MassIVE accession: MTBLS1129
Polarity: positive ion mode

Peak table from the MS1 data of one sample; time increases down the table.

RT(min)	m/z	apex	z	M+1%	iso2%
4.19	789.283	2.5e4	-	-	-
4.19	574.650	2.4e4	-	-	-
4.19	787.692	2.3e4	-	-	-
4.19	572.498	2.3e4	-	-	-
4.19	796.496	2.3e4	-	-	-
4.19	574.086	2.1e4	-	-	-
4.19	565.501	2.0e4	-	-	-
4.19	789.484	1.9e4	-	-	-
4.19	991.111	1.9e4	1	94	-
4.19	654.728	1.9e4	-	-	-
4.19	992.353	1.9e4	2	146	-
4.19	665.077	1.8e4	-	-	-
4.19	671.417	1.8e4	3	102	-
4.19	805.311	1.6e4	-	-	-
4.19	675.085	5.1e4	3	63	-
4.19	587.510	4.8e4	-	-	-
4.19	581.363	4.5e4	-	-	-
4.19	580.657	4.3e4	-	-	-
4.19	587.796	3.9e4	-	-	-
4.19	805.704	3.7e4	-	-	-
4.19	581.506	3.7e4	-	-	-
4.19	580.512	3.6e4	-	-	-
4.19	574.224	3.6e4	-	-	-
4.19	805.504	3.6e4	-	-	-
4.19	797.096	3.5e4	1	76	-
4.19	575.217	3.5e4	-	-	-
4.19	582.074	3.4e4	-	-	-
4.19	575.639	3.4e4	-	-	-
4.19	797.889	3.4e4	-	-	-
4.19	580.799	3.3e4	-	-	-
4.19	581.083	3.2e4	-	-	-
4.19	805.902	3.1e4	-	-	-
4.19	581.790	3.1e4	-	-	-
4.19	806.692	3.0e4	-	-	-
4.19	806.494	3.0e4	-	-	-
4.19	578.786	2.9e4	-	-	-
4.19	587.367	2.9e4	-	-	-
4.19	571.934	2.8e4	-	-	-
4.19	674.096	2.7e4	-	-	-
4.19	580.943	2.6e4	-	-	-
4.19	588.363	2.6e4	-	-	-
4.19	814.709	2.4e4	-	-	-
4.19	678.922	2.4e4	-	-	-
4.19	578.929	2.3e4	-	-	-
4.19	806.298	2.2e4	-	-	-
4.19	806.891	1.9e4	-	-	-
4.19	672.244	1.8e4	-	-	-
4.19	565.930	1.8e4	-	-	-
4.19	582.637	1.8e4	-	-	-
4.19	586.658	1.8e4	-	-	-
4.19	578.077	1.6e4	-	-	-
4.19	588.648	1.6e4	-	-	-
4.19	815.103	1.5e4	-	-	-
4.20	681.764	5.1e4	-	-	-
4.20	581.220	5.0e4	1	42	-
4.20	587.654	4.8e4	-	-	-
4.20	593.801	4.7e4	1	50	-
4.20	682.425	4.6e4	3	76	-
4.20	681.599	4.4e4	3	74	-
4.20	586.946	4.4e4	1	53	-
4.20	586.802	3.8e4	-	-	-
4.20	593.094	3.4e4	-	-	-
4.20	581.932	3.4e4	-	-	-
4.20	594.088	3.2e4	-	-	-
4.20	814.508	3.1e4	-	-	-
4.20	682.257	3.1e4	3	143	-
4.20	688.935	3.1e4	3	113	-
4.20	587.094	3.0e4	-	-	-
4.20	815.502	3.0e4	-	-	-
4.20	588.221	2.9e4	-	-	-
4.20	814.307	2.9e4	-	-	-
4.20	674.762	2.7e4	-	-	-
4.20	815.300	2.7e4	-	-	-
4.20	678.755	2.3e4	-	-	-
4.20	682.104	2.2e4	-	-	-
4.20	588.506	2.2e4	-	-	-
4.20	823.515	2.1e4	-	-	-
4.20	590.801	2.0e4	-	-	-
4.20	815.700	2.0e4	-	-	-
4.20	675.587	1.9e4	3	128	-
4.20	594.224	1.8e4	-	-	-
4.20	681.428	1.8e4	-	-	-
4.20	590.651	1.7e4	-	-	-
4.20	814.910	1.4e4	-	-	-
4.20	593.944	4.6e4	-	-	-
4.20	689.103	4.0e4	-	-	-
4.20	600.091	3.8e4	-	-	-
4.20	689.928	3.7e4	-	-	-
4.20	689.760	3.6e4	3	70	-
4.20	600.231	3.6e4	-	-	-
4.20	696.437	3.6e4	-	-	-
4.20	697.266	3.4e4	1	45	-
4.20	599.950	3.3e4	-	-	-
4.20	593.237	3.1e4	-	-	-
4.20	599.667	2.9e4	-	-	-
4.20	599.523	2.9e4	1	53	-
4.20	697.094	2.8e4	3	73	-
4.20	823.312	2.7e4	-	-	-
4.20	593.658	2.7e4	-	-	-
4.20	600.803	2.7e4	-	-	-
